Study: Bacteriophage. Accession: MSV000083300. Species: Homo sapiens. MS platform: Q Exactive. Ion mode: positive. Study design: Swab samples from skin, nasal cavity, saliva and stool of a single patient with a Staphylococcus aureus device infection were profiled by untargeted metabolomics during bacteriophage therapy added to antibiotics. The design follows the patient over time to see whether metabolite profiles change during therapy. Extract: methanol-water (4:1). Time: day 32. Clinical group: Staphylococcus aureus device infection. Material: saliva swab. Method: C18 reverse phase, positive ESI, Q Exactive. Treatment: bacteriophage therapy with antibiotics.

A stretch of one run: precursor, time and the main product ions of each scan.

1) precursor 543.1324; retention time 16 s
mass_to_charge=55.9591, rel_int=1; mass_to_charge=112.8957, rel_int=12; mass_to_charge=114.8931, rel_int=5; mass_to_charge=164.9300, rel_int=2; mass_to_charge=186.9405, rel_int=2; mass_to_charge=196.8777, rel_int=6; mass_to_charge=198.8767, rel_int=2; mass_to_charge=212.8537, rel_int=10; mass_to_charge=322.7264, rel_int=2; mass_to_charge=365.1054, rel_int=3; mass_to_charge=381.0800, rel_int=8; mass_to_charge=485.3036, rel_int=3; mass_to_charge=543.1331, rel_int=100

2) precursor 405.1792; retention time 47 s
mass_to_charge=84.9598, rel_int=3; mass_to_charge=199.0644, rel_int=34; mass_to_charge=217.0752, rel_int=55; mass_to_charge=227.0591, rel_int=16; mass_to_charge=235.0861, rel_int=7; mass_to_charge=240.0914, rel_int=2; mass_to_charge=245.0702, rel_int=100; mass_to_charge=263.0810, rel_int=11; mass_to_charge=286.0990, rel_int=2; mass_to_charge=323.1535, rel_int=4; mass_to_charge=341.1641, rel_int=8; mass_to_charge=343.1379, rel_int=4; mass_to_charge=359.1750, rel_int=9

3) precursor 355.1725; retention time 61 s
mass_to_charge=62.9025, rel_int=5; mass_to_charge=70.0654, rel_int=6; mass_to_charge=116.0708, rel_int=14; mass_to_charge=153.1557, rel_int=8; mass_to_charge=209.0897, rel_int=6; mass_to_charge=293.1735, rel_int=6; mass_to_charge=305.3685, rel_int=6; mass_to_charge=319.1750, rel_int=8; mass_to_charge=337.1281, rel_int=10; mass_to_charge=355.1744, rel_int=100

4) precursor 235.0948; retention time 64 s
mass_to_charge=81.0338, rel_int=6; mass_to_charge=86.0968, rel_int=8; mass_to_charge=91.0543, rel_int=6; mass_to_charge=99.0441, rel_int=7; mass_to_charge=111.0444, rel_int=6; mass_to_charge=120.0818, rel_int=6; mass_to_charge=121.0646, rel_int=6; mass_to_charge=130.0462, rel_int=7; mass_to_charge=147.0806, rel_int=6; mass_to_charge=161.0604, rel_int=8; mass_to_charge=161.0966, rel_int=6; mass_to_charge=165.0919, rel_int=7; mass_to_charge=167.0713, rel_int=8; mass_to_charge=173.0595, rel_int=12; mass_to_charge=173.0985, rel_int=6; mass_to_charge=179.1068, rel_int=6; mass_to_charge=189.0553, rel_int=10; mass_to_charge=189.0908, rel_int=11; mass_to_charge=217.0483, rel_int=12; mass_to_charge=217.0853, rel_int=8; mass_to_charge=235.0940, rel_int=100

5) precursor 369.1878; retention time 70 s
mass_to_charge=70.0654, rel_int=10; mass_to_charge=74.9780, rel_int=3; mass_to_charge=127.0869, rel_int=8; mass_to_charge=144.8897, rel_int=4; mass_to_charge=148.1615, rel_int=5; mass_to_charge=164.8948, rel_int=5; mass_to_charge=201.9700, rel_int=5; mass_to_charge=310.2198, rel_int=5; mass_to_charge=369.1897, rel_int=100

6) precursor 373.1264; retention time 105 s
mass_to_charge=63.9129, rel_int=12; mass_to_charge=65.0900, rel_int=14; mass_to_charge=86.0968, rel_int=32; mass_to_charge=98.0970, rel_int=11; mass_to_charge=147.1799, rel_int=12; mass_to_charge=203.0563, rel_int=15; mass_to_charge=217.0390, rel_int=22; mass_to_charge=260.9386, rel_int=13; mass_to_charge=275.1340, rel_int=13; mass_to_charge=373.1265, rel_int=100

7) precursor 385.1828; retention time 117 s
mass_to_charge=70.0656, rel_int=8; mass_to_charge=85.0289, rel_int=4; mass_to_charge=163.9363, rel_int=4; mass_to_charge=167.0703, rel_int=4; mass_to_charge=249.1122, rel_int=8; mass_to_charge=367.1710, rel_int=10; mass_to_charge=367.2107, rel_int=8; mass_to_charge=385.1822, rel_int=100

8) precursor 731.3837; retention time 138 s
mass_to_charge=70.0655, rel_int=100; mass_to_charge=213.1228, rel_int=14; mass_to_charge=266.1157, rel_int=13; mass_to_charge=334.1885, rel_int=13; mass_to_charge=731.3771, rel_int=10

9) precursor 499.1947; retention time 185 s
mass_to_charge=70.0658, rel_int=6; mass_to_charge=72.0812, rel_int=11; mass_to_charge=83.0493, rel_int=7; mass_to_charge=86.0968, rel_int=7; mass_to_charge=87.0446, rel_int=5; mass_to_charge=99.0446, rel_int=4; mass_to_charge=105.0701, rel_int=4; mass_to_charge=107.0849, rel_int=5; mass_to_charge=109.0648, rel_int=5; mass_to_charge=123.0420, rel_int=7; mass_to_charge=123.1174, rel_int=4; mass_to_charge=125.0965, rel_int=5; mass_to_charge=127.1121, rel_int=5; mass_to_charge=137.0962, rel_int=4; mass_to_charge=148.9417, rel_int=4; mass_to_charge=149.0966, rel_int=5; mass_to_charge=151.0754, rel_int=4; mass_to_charge=161.0600, rel_int=5; mass_to_charge=167.0704, rel_int=4; mass_to_charge=181.0499, rel_int=6; mass_to_charge=389.0529, rel_int=4; mass_to_charge=499.1926, rel_int=100

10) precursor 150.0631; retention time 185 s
mass_to_charge=96.0523, rel_int=2; mass_to_charge=105.0334, rel_int=22; mass_to_charge=106.0367, rel_int=76; mass_to_charge=150.0628, rel_int=100

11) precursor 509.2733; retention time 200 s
mass_to_charge=83.0494, rel_int=10; mass_to_charge=95.0495, rel_int=7; mass_to_charge=95.0856, rel_int=6; mass_to_charge=97.0649, rel_int=6; mass_to_charge=99.0441, rel_int=14; mass_to_charge=107.0855, rel_int=13; mass_to_charge=109.0644, rel_int=7; mass_to_charge=109.1012, rel_int=6; mass_to_charge=119.0855, rel_int=7; mass_to_charge=121.0654, rel_int=6; mass_to_charge=123.0804, rel_int=9; mass_to_charge=125.0959, rel_int=10; mass_to_charge=127.0752, rel_int=6; mass_to_charge=135.0807, rel_int=9; mass_to_charge=149.0962, rel_int=10; mass_to_charge=151.0760, rel_int=7; mass_to_charge=160.2076, rel_int=6; mass_to_charge=179.1067, rel_int=6; mass_to_charge=251.1250, rel_int=7; mass_to_charge=309.1664, rel_int=7; mass_to_charge=491.2560, rel_int=9; mass_to_charge=509.2694, rel_int=100

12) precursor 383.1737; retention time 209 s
mass_to_charge=56.9653, rel_int=4; mass_to_charge=71.0495, rel_int=2; mass_to_charge=99.0440, rel_int=5; mass_to_charge=123.0418, rel_int=7; mass_to_charge=125.0962, rel_int=2; mass_to_charge=185.0850, rel_int=3; mass_to_charge=201.0794, rel_int=2; mass_to_charge=203.0952, rel_int=19; mass_to_charge=211.0632, rel_int=3; mass_to_charge=221.1055, rel_int=7; mass_to_charge=229.0749, rel_int=47; mass_to_charge=247.0855, rel_int=100; mass_to_charge=252.0909, rel_int=3; mass_to_charge=265.0956, rel_int=8; mass_to_charge=270.1008, rel_int=3

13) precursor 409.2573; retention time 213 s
mass_to_charge=69.0339, rel_int=6; mass_to_charge=71.0496, rel_int=8; mass_to_charge=81.0700, rel_int=7; mass_to_charge=85.0649, rel_int=6; mass_to_charge=93.0699, rel_int=7; mass_to_charge=95.0492, rel_int=8; mass_to_charge=95.0855, rel_int=7; mass_to_charge=99.0442, rel_int=11; mass_to_charge=107.0854, rel_int=11; mass_to_charge=109.0649, rel_int=9; mass_to_charge=119.0857, rel_int=7; mass_to_charge=123.0808, rel_int=12; mass_to_charge=125.0961, rel_int=11; mass_to_charge=127.0754, rel_int=6; mass_to_charge=127.1116, rel_int=9; mass_to_charge=135.0804, rel_int=7; mass_to_charge=137.0960, rel_int=7; mass_to_charge=149.0963, rel_int=8; mass_to_charge=257.0449, rel_int=6; mass_to_charge=293.1357, rel_int=9; mass_to_charge=391.2101, rel_int=7; mass_to_charge=409.2572, rel_int=100

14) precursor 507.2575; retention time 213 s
mass_to_charge=71.0495, rel_int=30; mass_to_charge=81.0702, rel_int=20; mass_to_charge=93.0700, rel_int=21; mass_to_charge=95.0857, rel_int=18; mass_to_charge=97.0649, rel_int=20; mass_to_charge=99.0444, rel_int=19; mass_to_charge=107.0857, rel_int=30; mass_to_charge=109.1013, rel_int=20; mass_to_charge=121.1015, rel_int=20; mass_to_charge=123.0807, rel_int=25; mass_to_charge=125.0961, rel_int=26; mass_to_charge=127.0756, rel_int=19; mass_to_charge=127.1118, rel_int=34; mass_to_charge=133.1013, rel_int=19; mass_to_charge=147.1170, rel_int=18; mass_to_charge=149.0958, rel_int=19; mass_to_charge=153.0916, rel_int=20; mass_to_charge=155.1068, rel_int=21; mass_to_charge=163.1117, rel_int=19; mass_to_charge=165.0909, rel_int=19; mass_to_charge=193.1594, rel_int=20; mass_to_charge=507.2562, rel_int=100

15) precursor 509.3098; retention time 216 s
mass_to_charge=71.0496, rel_int=11; mass_to_charge=81.0700, rel_int=13; mass_to_charge=85.0650, rel_int=9; mass_to_charge=93.0703, rel_int=8; mass_to_charge=95.0492, rel_int=10; mass_to_charge=97.0646, rel_int=8; mass_to_charge=99.0443, rel_int=13; mass_to_charge=107.0855, rel_int=8; mass_to_charge=109.0647, rel_int=10; mass_to_charge=109.1015, rel_int=10; mass_to_charge=123.0805, rel_int=9; mass_to_charge=125.0960, rel_int=14; mass_to_charge=127.1116, rel_int=13; mass_to_charge=135.1166, rel_int=9; mass_to_charge=145.1010, rel_int=9; mass_to_charge=163.1120, rel_int=8; mass_to_charge=165.0911, rel_int=11; mass_to_charge=293.1376, rel_int=9; mass_to_charge=293.1723, rel_int=9; mass_to_charge=309.1693, rel_int=8; mass_to_charge=393.2291, rel_int=8; mass_to_charge=509.3064, rel_int=100

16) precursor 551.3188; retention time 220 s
mass_to_charge=71.0496, rel_int=6; mass_to_charge=83.0495, rel_int=6; mass_to_charge=95.0494, rel_int=8; mass_to_charge=107.0860, rel_int=8; mass_to_charge=109.0651, rel_int=6; mass_to_charge=123.0424, rel_int=6; mass_to_charge=123.0813, rel_int=7; mass_to_charge=125.0968, rel_int=10; mass_to_charge=135.0808, rel_int=6; mass_to_charge=167.0704, rel_int=7; mass_to_charge=249.1478, rel_int=6; mass_to_charge=251.1271, rel_int=8; mass_to_charge=309.1691, rel_int=7; mass_to_charge=335.1482, rel_int=7; mass_to_charge=335.1857, rel_int=8; mass_to_charge=349.2015, rel_int=6; mass_to_charge=351.1803, rel_int=9; mass_to_charge=377.1950, rel_int=6; mass_to_charge=435.2421, rel_int=12; mass_to_charge=493.2822, rel_int=10; mass_to_charge=533.3134, rel_int=6; mass_to_charge=551.3220, rel_int=100

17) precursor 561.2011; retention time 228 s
mass_to_charge=59.0497, rel_int=2; mass_to_charge=81.0701, rel_int=3; mass_to_charge=83.0494, rel_int=3; mass_to_charge=95.0493, rel_int=3; mass_to_charge=109.1014, rel_int=3; mass_to_charge=119.0852, rel_int=2; mass_to_charge=121.1012, rel_int=2; mass_to_charge=123.0804, rel_int=2; mass_to_charge=125.0963, rel_int=3; mass_to_charge=160.9918, rel_int=3; mass_to_charge=179.0016, rel_int=7; mass_to_charge=197.0123, rel_int=54; mass_to_charge=215.0228, rel_int=24; mass_to_charge=237.0437, rel_int=5; mass_to_charge=255.0536, rel_int=2; mass_to_charge=277.0750, rel_int=5; mass_to_charge=295.0855, rel_int=52; mass_to_charge=313.0962, rel_int=12; mass_to_charge=323.0805, rel_int=100; mass_to_charge=341.0913, rel_int=12; mass_to_charge=399.1124, rel_int=3; mass_to_charge=515.1946, rel_int=5

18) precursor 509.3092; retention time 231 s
mass_to_charge=69.0338, rel_int=13; mass_to_charge=71.0496, rel_int=16; mass_to_charge=81.0702, rel_int=17; mass_to_charge=83.0495, rel_int=14; mass_to_charge=93.0699, rel_int=16; mass_to_charge=95.0492, rel_int=18; mass_to_charge=95.0857, rel_int=19; mass_to_charge=97.0649, rel_int=14; mass_to_charge=99.0441, rel_int=20; mass_to_charge=105.0699, rel_int=16; mass_to_charge=107.0856, rel_int=18; mass_to_charge=109.0648, rel_int=17; mass_to_charge=109.1010, rel_int=18; mass_to_charge=125.0965, rel_int=33; mass_to_charge=127.1118, rel_int=16; mass_to_charge=133.1011, rel_int=19; mass_to_charge=137.0600, rel_int=14; mass_to_charge=145.1012, rel_int=13; mass_to_charge=163.1119, rel_int=16; mass_to_charge=393.2257, rel_int=16; mass_to_charge=435.2717, rel_int=17; mass_to_charge=509.3164, rel_int=100

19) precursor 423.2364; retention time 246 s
mass_to_charge=71.0495, rel_int=21; mass_to_charge=93.0701, rel_int=15; mass_to_charge=95.0492, rel_int=13; mass_to_charge=95.0855, rel_int=16; mass_to_charge=99.0442, rel_int=16; mass_to_charge=107.0856, rel_int=20; mass_to_charge=109.0649, rel_int=19; mass_to_charge=109.1013, rel_int=13; mass_to_charge=119.0855, rel_int=15; mass_to_charge=121.1012, rel_int=15; mass_to_charge=123.0803, rel_int=18; mass_to_charge=125.0962, rel_int=21; mass_to_charge=127.0755, rel_int=21; mass_to_charge=127.1118, rel_int=15; mass_to_charge=133.1014, rel_int=17; mass_to_charge=135.0806, rel_int=15; mass_to_charge=149.0965, rel_int=15; mass_to_charge=151.0757, rel_int=13; mass_to_charge=153.0910, rel_int=21; mass_to_charge=155.1068, rel_int=14; mass_to_charge=235.1319, rel_int=20; mass_to_charge=423.2314, rel_int=100

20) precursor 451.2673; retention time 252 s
mass_to_charge=81.0701, rel_int=14; mass_to_charge=93.0699, rel_int=11; mass_to_charge=95.0857, rel_int=16; mass_to_charge=99.0443, rel_int=16; mass_to_charge=107.0855, rel_int=16; mass_to_charge=109.0652, rel_int=13; mass_to_charge=119.0856, rel_int=10; mass_to_charge=121.1013, rel_int=11; mass_to_charge=123.0417, rel_int=16; mass_to_charge=123.0804, rel_int=12; mass_to_charge=125.0602, rel_int=10; mass_to_charge=125.0961, rel_int=12; mass_to_charge=133.1013, rel_int=9; mass_to_charge=145.1016, rel_int=9; mass_to_charge=149.0963, rel_int=13; mass_to_charge=163.1125, rel_int=16; mass_to_charge=165.0907, rel_int=10; mass_to_charge=227.1281, rel_int=14; mass_to_charge=335.1829, rel_int=9; mass_to_charge=351.2152, rel_int=10; mass_to_charge=433.2575, rel_int=9; mass_to_charge=451.2723, rel_int=100

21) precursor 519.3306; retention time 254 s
mass_to_charge=55.0548, rel_int=6; mass_to_charge=59.0498, rel_int=6; mass_to_charge=83.0858, rel_int=10; mass_to_charge=93.0702, rel_int=9; mass_to_charge=95.0493, rel_int=6; mass_to_charge=95.0855, rel_int=7; mass_to_charge=107.0856, rel_int=11; mass_to_charge=109.0649, rel_int=6; mass_to_charge=111.0807, rel_int=7; mass_to_charge=121.1012, rel_int=8; mass_to_charge=123.0806, rel_int=6; mass_to_charge=125.0959, rel_int=14; mass_to_charge=127.1120, rel_int=8; mass_to_charge=133.1015, rel_int=7; mass_to_charge=135.0803, rel_int=7; mass_to_charge=143.1070, rel_int=7; mass_to_charge=147.1169, rel_int=6; mass_to_charge=149.0964, rel_int=6; mass_to_charge=155.1067, rel_int=7; mass_to_charge=163.1120, rel_int=9; mass_to_charge=363.2144, rel_int=11; mass_to_charge=519.3275, rel_int=100

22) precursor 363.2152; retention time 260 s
mass_to_charge=71.0496, rel_int=10; mass_to_charge=81.0702, rel_int=9; mass_to_charge=85.0649, rel_int=8; mass_to_charge=93.0699, rel_int=9; mass_to_charge=95.0858, rel_int=9; mass_to_charge=99.0806, rel_int=8; mass_to_charge=105.0699, rel_int=8; mass_to_charge=107.0857, rel_int=12; mass_to_charge=109.0648, rel_int=9; mass_to_charge=109.1010, rel_int=11; mass_to_charge=119.0856, rel_int=9; mass_to_charge=121.1014, rel_int=8; mass_to_charge=127.1115, rel_int=12; mass_to_charge=133.1012, rel_int=10; mass_to_charge=145.1011, rel_int=7; mass_to_charge=149.0965, rel_int=10; mass_to_charge=151.1120, rel_int=7; mass_to_charge=193.1227, rel_int=9; mass_to_charge=209.1179, rel_int=9; mass_to_charge=345.2063, rel_int=8; mass_to_charge=345.2420, rel_int=11; mass_to_charge=363.2146, rel_int=100

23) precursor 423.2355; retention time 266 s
mass_to_charge=71.0495, rel_int=48; mass_to_charge=81.0702, rel_int=63; mass_to_charge=83.0857, rel_int=64; mass_to_charge=93.0700, rel_int=52; mass_to_charge=95.0855, rel_int=100; mass_to_charge=97.0650, rel_int=52; mass_to_charge=107.0856, rel_int=93; mass_to_charge=109.0650, rel_int=68; mass_to_charge=109.1013, rel_int=74; mass_to_charge=119.0855, rel_int=54; mass_to_charge=121.1014, rel_int=52; mass_to_charge=123.0803, rel_int=53; mass_to_charge=125.0962, rel_int=84; mass_to_charge=127.0756, rel_int=47; mass_to_charge=131.0856, rel_int=45; mass_to_charge=133.1014, rel_int=88; mass_to_charge=135.1169, rel_int=44; mass_to_charge=149.0962, rel_int=59; mass_to_charge=151.1120, rel_int=51; mass_to_charge=153.0911, rel_int=45; mass_to_charge=163.1119, rel_int=61; mass_to_charge=405.2647, rel_int=53

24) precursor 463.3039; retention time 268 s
mass_to_charge=69.0703, rel_int=61; mass_to_charge=71.0495, rel_int=53; mass_to_charge=89.0598, rel_int=60; mass_to_charge=93.0699, rel_int=63; mass_to_charge=95.0857, rel_int=68; mass_to_charge=99.0442, rel_int=71; mass_to_charge=107.0857, rel_int=70; mass_to_charge=109.0649, rel_int=60; mass_to_charge=121.1012, rel_int=56; mass_to_charge=123.0804, rel_int=49; mass_to_charge=125.0962, rel_int=100; mass_to_charge=127.1117, rel_int=99; mass_to_charge=149.0967, rel_int=50; mass_to_charge=151.1122, rel_int=49; mass_to_charge=153.0910, rel_int=70; mass_to_charge=155.1069, rel_int=61; mass_to_charge=165.1273, rel_int=52; mass_to_charge=167.1069, rel_int=59; mass_to_charge=191.1066, rel_int=57; mass_to_charge=193.1588, rel_int=70; mass_to_charge=221.1538, rel_int=49; mass_to_charge=427.2858, rel_int=56

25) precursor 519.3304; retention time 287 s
mass_to_charge=59.0497, rel_int=9; mass_to_charge=71.0496, rel_int=7; mass_to_charge=81.0699, rel_int=8; mass_to_charge=85.0650, rel_int=7; mass_to_charge=95.0493, rel_int=9; mass_to_charge=95.0855, rel_int=7; mass_to_charge=107.0856, rel_int=10; mass_to_charge=109.1015, rel_int=9; mass_to_charge=119.0859, rel_int=9; mass_to_charge=121.1011, rel_int=9; mass_to_charge=123.0805, rel_int=9; mass_to_charge=125.0961, rel_int=16; mass_to_charge=127.1119, rel_int=6; mass_to_charge=133.1013, rel_int=9; mass_to_charge=135.0804, rel_int=8; mass_to_charge=149.0963, rel_int=7; mass_to_charge=155.1060, rel_int=7; mass_to_charge=163.1123, rel_int=11; mass_to_charge=205.1227, rel_int=6; mass_to_charge=277.1791, rel_int=7; mass_to_charge=319.1894, rel_int=11; mass_to_charge=519.3368, rel_int=100

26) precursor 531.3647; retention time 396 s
mass_to_charge=81.0703, rel_int=8; mass_to_charge=111.9778, rel_int=8; mass_to_charge=233.1157, rel_int=15; mass_to_charge=321.2399, rel_int=21; mass_to_charge=531.3702, rel_int=100

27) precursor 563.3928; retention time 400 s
mass_to_charge=124.0495, rel_int=15; mass_to_charge=165.0888, rel_int=17; mass_to_charge=207.1008, rel_int=15; mass_to_charge=207.1357, rel_int=100; mass_to_charge=249.1463, rel_int=14; mass_to_charge=251.1261, rel_int=17; mass_to_charge=266.1489, rel_int=5; mass_to_charge=267.1568, rel_int=15; mass_to_charge=337.2355, rel_int=4; mass_to_charge=563.3887, rel_int=4

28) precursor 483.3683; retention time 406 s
mass_to_charge=55.0547, rel_int=18; mass_to_charge=57.0704, rel_int=36; mass_to_charge=67.0546, rel_int=14; mass_to_charge=69.0702, rel_int=9; mass_to_charge=71.0859, rel_int=28; mass_to_charge=81.0702, rel_int=19; mass_to_charge=83.0858, rel_int=30; mass_to_charge=85.1013, rel_int=18; mass_to_charge=95.0856, rel_int=23; mass_to_charge=97.1013, rel_int=69; mass_to_charge=107.0857, rel_int=15; mass_to_charge=109.1013, rel_int=16; mass_to_charge=123.1169, rel_int=5; mass_to_charge=125.0962, rel_int=68; mass_to_charge=143.1071, rel_int=5; mass_to_charge=149.0604, rel_int=6; mass_to_charge=153.0916, rel_int=5; mass_to_charge=171.1017, rel_int=8; mass_to_charge=189.1122, rel_int=48; mass_to_charge=227.1283, rel_int=17; mass_to_charge=239.2370, rel_int=7; mass_to_charge=483.3740, rel_int=100

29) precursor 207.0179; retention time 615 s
mass_to_charge=115.9641, rel_int=100; mass_to_charge=116.9719, rel_int=6; mass_to_charge=133.9747, rel_int=42; mass_to_charge=156.9908, rel_int=6; mass_to_charge=165.9910, rel_int=8; mass_to_charge=184.0016, rel_int=16
